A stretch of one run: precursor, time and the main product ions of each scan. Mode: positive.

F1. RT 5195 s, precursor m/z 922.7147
311.2069|7; 313.2816|3; 575.4315|18; 576.6213|7; 577.6382|82; 578.3805|4; 601.4691|13; 623.6145|13; 625.6630|12; 649.4840|32; 686.5391|5; 837.7329|100; 863.7849|8; 864.6970|3; 887.8455|4; 904.6658|8; 905.8441|60

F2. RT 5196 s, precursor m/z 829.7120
184.0187|100; 589.4798|3; 647.8644|3; 687.8407|3; 688.7307|6; 744.6145|4; 769.6660|5; 770.6104|21; 771.6346|15; 793.7068|4; 811.6948|30; 812.4552|3

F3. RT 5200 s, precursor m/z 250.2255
111.1191|5; 138.0475|100; 140.1625|28; 152.0518|4; 153.0557|24; 178.1692|58; 179.0769|23; 180.0997|3; 190.0835|43; 191.0614|5; 191.9643|7; 193.0836|62; 232.1286|27; 233.0742|19

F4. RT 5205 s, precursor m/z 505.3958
122.9998|7; 235.1696|8; 323.1781|7; 325.1031|7; 331.0836|8; 375.2287|8; 379.3082|7; 387.2024|10; 401.2499|7; 417.1315|17; 429.3211|10; 445.3786|42; 447.2614|35; 448.2097|27; 449.2688|7; 459.3961|8; 461.3279|8; 469.3584|17; 486.8241|17; 487.4688|100; 488.3868|25; 489.2038|14

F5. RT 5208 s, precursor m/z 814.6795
183.9975|100; 184.9714|14; 629.5292|4; 673.5370|11; 729.6099|9; 756.6188|5; 771.4299|8; 796.5986|31; 797.6805|4

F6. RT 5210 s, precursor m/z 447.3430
85.1017|20; 99.0865|19; 141.0324|71; 148.9281|6; 289.1146|100; 307.1490|33; 429.3797|4; 431.1509|3

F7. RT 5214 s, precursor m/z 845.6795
184.0085|100; 185.0721|16; 524.5483|4; 548.2653|7; 600.5691|4; 786.5912|5; 787.5150|3; 827.8191|16; 828.7550|10

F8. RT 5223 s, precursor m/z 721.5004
184.0182|100; 185.0686|11; 465.4678|8; 477.4633|7; 497.5173|16; 533.4623|10; 537.5963|34; 559.2073|8; 575.4642|11; 580.6413|17; 589.3861|10; 591.5160|10; 597.5549|41; 623.6045|8; 631.4896|8; 633.6038|12; 647.4060|10; 661.6041|48; 663.5228|15; 678.4106|7; 703.5256|43; 704.5736|13

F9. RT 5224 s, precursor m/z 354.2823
103.0229|100; 175.0349|66; 336.2641|7; 337.1835|31

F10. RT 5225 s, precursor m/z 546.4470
156.1435|6; 258.9264|4; 342.3130|6; 350.3087|5; 399.3933|5; 403.1732|6; 442.2567|5; 446.1272|8; 447.3318|52; 461.2983|9; 472.2841|4; 473.2368|11; 474.2741|5; 483.3926|5; 486.3689|15; 487.4617|7; 488.4571|12; 490.5031|6; 510.3349|15; 513.3124|5; 528.3761|71; 529.4383|100

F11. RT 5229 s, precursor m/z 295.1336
95.0851|58; 121.1005|65; 123.0792|82; 125.1137|64; 137.0939|61; 139.1292|69; 165.1446|61; 207.0981|66; 214.8604|50; 237.0783|51; 253.0984|100; 261.0335|47; 277.2057|64; 290.7601|47

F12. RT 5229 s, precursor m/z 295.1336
109.1016|5; 166.1865|5; 179.1926|7; 180.1778|6; 193.1678|5; 198.1722|4; 201.1597|5; 207.1000|6; 217.0888|5; 221.1734|9; 222.2283|6; 223.2478|18; 235.1382|20; 236.1924|11; 237.0804|65; 238.1562|29; 249.2132|9; 252.2000|9; 253.2162|11; 259.2508|11; 277.1975|100; 278.1396|17

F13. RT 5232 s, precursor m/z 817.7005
184.0113|100; 185.0168|16; 186.0445|5; 677.6353|5; 758.6165|4; 759.5483|5; 775.6414|4; 799.6459|25; 800.7572|5

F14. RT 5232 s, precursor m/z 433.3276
98.9838|100; 149.0225|28; 208.9517|23; 210.9486|29; 320.9176|7; 322.9159|3; 433.3323|4

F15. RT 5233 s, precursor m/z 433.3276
85.1110|38; 127.0536|64; 141.1237|64; 148.9403|19; 208.9651|11; 210.9646|9; 239.1289|5; 274.9904|93; 289.0621|100; 293.1519|32; 307.1162|25; 318.9152|6; 320.8777|89; 321.8683|7; 322.8553|73; 323.7776|6; 345.2448|7; 373.0710|13; 375.2427|8; 397.2220|8; 415.3616|27; 416.3891|17

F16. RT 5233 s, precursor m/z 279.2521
98.0960|10; 110.0959|9; 124.1114|81; 138.1270|36; 139.1223|27; 141.1382|6; 149.0225|10; 150.1269|39; 153.1377|26; 164.1423|100; 165.1375|10; 167.1532|7; 178.1579|7; 179.1534|16; 190.1577|6; 196.1795|6; 207.1842|53; 221.2002|5; 222.1953|53; 236.2107|76; 262.2265|23; 279.2545|85

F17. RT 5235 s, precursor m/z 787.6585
183.9748|100; 184.7874|5; 646.6149|3; 647.4811|4; 727.6340|3; 729.5636|5; 744.6132|6; 745.4999|4; 769.6089|22; 770.7842|4

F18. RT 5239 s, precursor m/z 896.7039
184.0396|30; 311.2384|4; 313.3186|4; 528.4844|4; 551.5148|65; 575.5984|19; 577.5566|8; 597.6198|6; 599.6042|37; 601.5728|7; 623.5507|33; 625.5811|5; 711.8292|4; 713.6907|12; 811.7701|23; 812.6865|4; 836.6598|12; 837.7213|52; 838.7959|14; 861.8127|8; 878.8812|8; 879.7836|100

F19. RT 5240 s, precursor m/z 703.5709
184.0015|100; 340.3134|4; 364.3481|12; 365.1852|8; 643.4821|3; 685.5427|22; 686.6718|4

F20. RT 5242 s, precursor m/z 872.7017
184.0269|100; 551.6373|8; 573.5010|6; 575.5787|20; 577.6016|6; 599.6107|19; 837.7029|3; 854.8090|8; 855.7845|48

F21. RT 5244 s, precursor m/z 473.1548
103.0748|14; 116.9673|19; 167.1534|4; 195.0347|100; 237.0816|37; 267.1187|3; 325.1591|4; 361.1537|16; 417.2164|26

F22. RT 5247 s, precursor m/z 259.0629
139.1398|7; 156.0770|9; 157.0362|12; 163.1468|10; 169.1252|6; 171.1027|11; 175.9709|8; 181.9791|7; 185.1488|14; 189.1739|7; 199.0946|42; 200.1145|15; 201.0934|29; 202.1319|24; 203.2034|9; 215.2097|11; 223.0656|9; 225.0834|15; 229.0154|9; 231.2133|17; 241.1557|100; 242.2258|53

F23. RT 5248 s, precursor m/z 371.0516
129.0654|13; 147.0766|13; 194.9626|42; 234.2866|4; 241.1719|23; 253.1297|4; 259.2601|52; 268.7960|9; 287.0603|5; 294.9557|24; 309.2397|5; 310.2853|5; 311.1773|18; 313.0727|8; 325.3220|5; 329.0715|100; 329.9152|5; 335.2505|8; 336.2221|4; 353.2353|62; 354.2090|8; 355.0387|83

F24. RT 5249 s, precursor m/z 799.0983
184.0862|91; 521.6382|9; 525.5229|16; 543.5280|13; 552.6790|11; 571.4764|10; 597.6056|12; 599.6013|21; 604.9084|22; 657.6251|47; 658.5795|33; 669.3777|9; 675.7308|13; 699.7731|9; 720.0815|10; 739.5781|100; 740.5673|47; 741.4963|21; 755.6218|79; 756.6171|32; 780.7297|60; 781.7812|77

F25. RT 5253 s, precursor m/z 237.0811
116.9674|59; 117.9707|29; 134.9784|6; 178.1219|7; 195.0347|44; 196.0382|100

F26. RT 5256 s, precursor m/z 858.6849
184.0429|100; 196.1036|6; 478.4047|3; 553.5062|3; 585.5962|4; 601.5966|4; 602.6442|6; 673.6371|5; 675.5924|5; 689.7976|5; 717.7275|11; 734.7474|5; 771.6044|5; 773.9189|4; 798.7606|11; 799.6056|45; 800.6367|4; 812.3101|3; 823.8195|4; 840.8821|34; 841.8136|6; 849.6342|3

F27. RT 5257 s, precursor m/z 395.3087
151.1465|12; 197.1972|6; 223.1764|6; 239.2672|6; 243.1703|6; 247.3116|5; 284.9863|5; 295.2401|10; 307.1878|18; 310.2727|8; 318.2296|5; 321.2299|5; 335.1781|31; 336.2907|12; 337.2726|23; 338.2933|5; 341.2216|5; 350.2531|7; 353.4131|7; 359.3655|20; 377.3154|100; 378.3607|37

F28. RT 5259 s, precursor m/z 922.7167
575.4926|14; 576.7207|7; 577.5553|80; 599.4519|3; 601.6072|14; 623.5850|12; 625.5045|16; 649.5240|34; 686.4838|7; 837.6891|100; 838.6278|4; 840.7798|4; 863.7384|10; 864.6840|5; 887.8235|5; 904.6853|9; 905.8326|75; 906.8127|3

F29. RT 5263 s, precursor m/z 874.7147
183.9555|30; 185.0558|8; 551.6468|8; 552.6974|3; 575.5026|77; 576.6689|7; 577.5328|80; 578.5048|4; 579.6628|4; 600.6417|9; 601.5256|100; 603.6321|5; 689.7449|6; 728.4547|7; 733.7841|6; 815.6559|5; 831.6138|3; 839.8389|14; 856.6924|12; 857.8424|78

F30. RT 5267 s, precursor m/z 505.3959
219.1643|7; 235.2122|4; 253.0685|6; 282.0835|6; 283.0359|9; 311.1441|6; 375.2100|7; 387.4491|5; 405.4697|5; 417.3579|12; 427.2700|5; 429.2587|8; 443.5044|11; 445.3814|23; 447.2664|27; 448.4317|5; 469.6716|12; 471.3054|5; 487.3310|100; 488.3244|43; 489.1923|9; 497.4141|6

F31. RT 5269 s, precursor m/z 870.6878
184.0043|100; 523.4533|4; 551.4357|4; 573.4191|4; 575.5811|3; 597.5007|9; 625.6234|5; 685.7814|6; 687.7379|5; 785.6276|8; 811.6166|9; 852.7393|10; 853.7754|31

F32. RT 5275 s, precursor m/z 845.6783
183.9801|100; 185.0563|6; 547.5128|17; 549.5850|28; 551.6091|6; 573.5651|18; 575.5505|8; 577.6462|4; 601.5261|29; 608.5361|4; 629.6461|3; 661.6885|4; 705.6318|5; 761.7471|4; 786.5715|3; 787.5334|12; 811.7454|8; 828.7992|11; 829.7777|19

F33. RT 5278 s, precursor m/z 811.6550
184.0143|100; 538.5131|5; 552.6157|3; 617.9935|6; 628.6138|9; 629.7642|3; 726.3987|4; 751.6056|9; 752.5779|63; 753.5248|19; 793.6670|24; 794.5977|4

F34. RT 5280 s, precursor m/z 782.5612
184.0148|44; 509.6078|4; 523.5696|3; 537.5402|6; 599.5306|18; 641.6544|7; 723.5413|100; 724.5396|18

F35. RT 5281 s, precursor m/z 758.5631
184.0049|100; 281.0042|17; 341.0137|4; 429.1270|6; 502.9681|17; 503.9324|5; 575.7147|9; 617.5350|5; 698.5372|6; 699.5261|22; 700.6926|4; 740.6899|13

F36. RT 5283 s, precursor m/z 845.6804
184.0174|100; 184.9950|15; 186.0378|4; 523.6015|4; 600.5966|5; 660.5704|4; 785.7200|7; 786.6572|4; 827.8353|20; 828.7263|12

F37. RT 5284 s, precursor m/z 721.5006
184.0571|100; 185.0616|18; 327.2298|10; 337.2114|7; 371.3646|9; 401.2367|9; 465.2312|14; 469.4897|8; 537.6166|12; 539.0905|9; 547.4225|10; 580.6932|16; 591.4375|10; 597.5300|36; 623.5953|12; 633.5307|14; 645.5771|19; 660.0485|8; 661.5737|33; 702.9019|20; 703.6736|60; 704.5537|9

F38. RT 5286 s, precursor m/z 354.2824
103.0511|100; 175.0345|68; 336.2404|6; 337.2360|30

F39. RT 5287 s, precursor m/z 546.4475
240.2117|6; 269.0945|7; 327.2125|10; 357.7545|6; 383.2404|8; 403.3604|6; 445.2482|7; 447.4014|94; 458.3820|11; 461.3199|6; 468.8668|7; 472.3132|9; 473.2960|5; 487.2176|7; 488.4269|24; 489.4771|7; 501.3545|11; 504.7580|6; 511.3958|16; 527.4059|6; 528.5183|79; 529.4509|100

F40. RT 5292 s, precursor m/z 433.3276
98.9837|100; 149.0224|18; 208.9513|7; 210.9484|11

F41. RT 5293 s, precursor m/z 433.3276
99.1039|21; 127.0963|53; 141.0491|62; 149.0949|13; 209.0145|6; 210.9998|8; 239.1594|11; 275.0928|78; 289.1045|100; 293.2557|26; 307.1759|28; 318.9496|12; 320.8873|92; 321.9591|5; 322.8952|64; 323.8890|9; 373.1907|5; 375.2584|9; 377.3442|4; 397.3391|4; 415.2955|33; 416.2579|19

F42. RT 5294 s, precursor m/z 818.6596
183.9962|100; 184.9113|12; 186.0755|4; 519.4709|8; 521.5654|7; 547.5640|4; 573.5474|5; 601.5897|10; 663.4895|5; 677.6473|9; 758.5059|5; 759.6323|12; 760.5616|8; 775.5560|10; 776.6200|5; 800.6790|13; 801.7968|14

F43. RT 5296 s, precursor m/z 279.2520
98.0961|10; 110.0960|9; 124.1115|83; 138.1270|40; 139.1223|27; 141.1379|7; 149.0225|10; 150.1268|40; 153.1377|24; 164.1424|100; 165.1376|10; 167.1534|9; 178.1579|7; 179.1531|16; 190.1574|6; 196.1790|6; 207.1842|58; 221.2001|7; 222.1953|56; 236.2107|80; 262.2266|21; 279.2548|85

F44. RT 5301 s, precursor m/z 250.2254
138.0092|100; 139.0056|4; 140.1263|23; 153.0813|24; 178.0905|51; 179.0880|36; 190.0846|32; 191.1124|6; 192.1630|6; 193.1606|42; 208.0959|4; 232.1988|17; 233.1524|9

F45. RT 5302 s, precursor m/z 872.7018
183.9879|100; 551.5599|9; 573.4838|6; 575.5014|17; 577.6293|5; 599.5483|18; 608.5500|3; 812.7666|3; 837.7363|5; 855.7321|36

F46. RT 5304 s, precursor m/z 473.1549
103.0748|10; 116.9673|18; 195.0347|100; 209.0770|4; 237.0816|36; 361.1548|13; 417.2161|21

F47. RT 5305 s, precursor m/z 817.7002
184.0413|100; 184.9850|18; 186.0037|6; 676.6377|4; 677.5992|4; 757.5594|3; 758.6005|4; 759.4709|4; 774.6207|4; 775.6008|5; 799.7456|26; 800.6914|8

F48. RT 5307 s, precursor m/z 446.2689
100.0689|3; 140.0749|4; 210.2133|5; 311.3604|4; 341.8911|6; 386.2405|13; 388.3138|5; 401.2492|4; 404.2333|3; 410.1576|5; 411.2769|5; 418.4976|5; 428.3648|38; 429.2323|44; 430.0934|100

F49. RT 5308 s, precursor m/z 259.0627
145.0943|7; 152.0744|8; 156.8953|16; 174.1868|10; 175.0225|8; 177.1626|11; 180.1871|10; 183.1826|10; 185.9198|9; 189.1267|12; 196.0872|5; 199.0703|36; 200.0583|11; 202.1511|12; 207.0930|7; 213.0339|16; 215.1361|7; 216.2179|39; 217.0942|27; 227.1201|11; 241.1849|100; 242.1445|18

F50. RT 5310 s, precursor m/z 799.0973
183.9730|84; 520.3224|13; 523.5475|11; 524.5071|11; 525.5660|11; 543.4915|16; 552.4832|11; 571.5276|17; 599.4927|19; 605.2093|27; 615.8341|14; 657.6349|74; 658.6372|26; 725.4326|21; 739.1124|20; 739.7220|89; 740.6411|43; 741.7952|20; 755.5825|73; 756.5812|55; 780.8590|57; 781.6503|100

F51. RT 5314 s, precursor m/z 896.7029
184.0056|34; 293.2522|5; 311.2776|7; 313.3363|7; 549.5388|10; 551.5013|84; 575.5562|24; 576.8766|7; 577.6810|12; 597.4580|10; 599.4875|46; 601.5935|11; 623.4777|36; 713.7614|15; 811.6263|28; 836.5747|13; 837.6445|73; 838.6388|11; 861.8224|10; 878.6770|10; 879.8002|100; 880.6602|5

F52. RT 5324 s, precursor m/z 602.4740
95.0847|47; 100.1119|100; 109.1006|37; 115.0751|36; 121.0998|36; 123.1174|49; 152.9188|35; 199.1701|37; 315.8978|33; 318.1674|36; 421.0463|45; 493.5084|38; 557.8923|38; 573.2158|39; 584.3096|32

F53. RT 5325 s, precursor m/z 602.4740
156.1316|17; 269.1330|9; 327.2458|7; 421.3181|7; 430.3388|9; 439.3455|8; 449.4164|8; 469.2288|11; 483.3614|10; 485.4149|7; 490.2938|13; 503.5424|11; 515.4099|8; 528.7314|13; 542.4478|19; 543.5930|12; 544.4131|33; 545.4131|12; 560.4685|7; 566.5039|20; 584.4070|100; 585.4529|68

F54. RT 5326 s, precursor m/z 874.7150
183.9913|29; 185.0783|5; 551.5813|7; 575.5250|68; 576.4974|3; 577.5314|62; 600.6657|5; 601.5777|100; 603.6465|9; 619.5864|3; 629.6593|3; 728.6914|5; 815.6765|5; 839.7087|11; 856.7206|11; 857.7788|52

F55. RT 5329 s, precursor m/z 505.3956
222.1532|6; 282.1113|9; 283.1559|6; 311.3382|12; 357.3458|6; 385.2692|6; 407.3094|8; 417.2347|13; 421.0884|9; 427.2560|6; 429.3263|8; 431.3889|7; 433.2268|6; 445.3371|29; 447.4637|10; 461.2367|7; 464.4149|8; 469.5665|6; 473.5013|8; 487.4272|100; 488.2817|50; 489.0303|10

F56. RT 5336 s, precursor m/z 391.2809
113.0781|27; 148.9933|86; 166.9838|20; 261.0444|23; 279.1223|100; 333.2786|3; 373.3309|9; 374.2575|5

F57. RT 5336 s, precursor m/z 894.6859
124.9991|4; 146.9807|39; 184.0720|100; 689.6383|16; 711.6207|25; 835.6105|6

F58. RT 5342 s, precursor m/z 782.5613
184.0443|40; 537.5665|5; 599.5630|19; 641.6681|9; 723.5189|100; 724.5530|16; 764.5248|5

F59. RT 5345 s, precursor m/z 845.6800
184.0275|100; 185.0166|17; 704.6281|3; 785.6888|5; 787.6221|4; 827.8527|22; 828.7841|15

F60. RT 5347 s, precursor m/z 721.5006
184.0604|100; 185.0532|16; 461.5161|8; 465.5293|9; 479.3068|13; 497.4405|10; 523.4711|21; 532.3118|9; 537.5255|22; 587.6472|10; 591.2776|10; 597.5732|17; 600.5404|9; 627.5394|9; 661.3503|20; 662.5627|8; 663.5940|14; 665.0923|13; 670.7352|8; 689.5538|8; 703.5808|55; 704.5375|18

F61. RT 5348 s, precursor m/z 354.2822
103.0649|100; 175.0504|63; 336.3296|7; 337.2144|32

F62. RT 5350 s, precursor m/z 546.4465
156.1021|12; 207.1010|7; 237.1435|9; 272.7780|5; 353.1161|6; 369.3549|5; 432.7269|6; 447.3073|89; 458.8223|11; 460.8829|11; 469.3643|6; 485.4499|6; 486.3515|19; 487.4410|12; 488.3026|14; 489.1697|8; 504.5055|8; 511.4217|5; 528.3538|54; 529.3464|100; 530.3419|10; 534.9420|6

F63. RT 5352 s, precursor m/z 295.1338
98.0958|72; 129.0937|53; 164.1414|86; 207.0968|77; 216.8620|54; 277.1944|100; 278.2307|71; 289.9986|66

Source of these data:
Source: Mus musculus
Sample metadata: strain: C57BL/6J; material: lung; method: LC-MS/MS lipidomics, HSS T3 column, Velos Orbitrap, positive mode
Project: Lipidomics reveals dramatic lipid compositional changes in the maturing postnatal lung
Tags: lipidomics, metabolomics, lung, development, proteomics
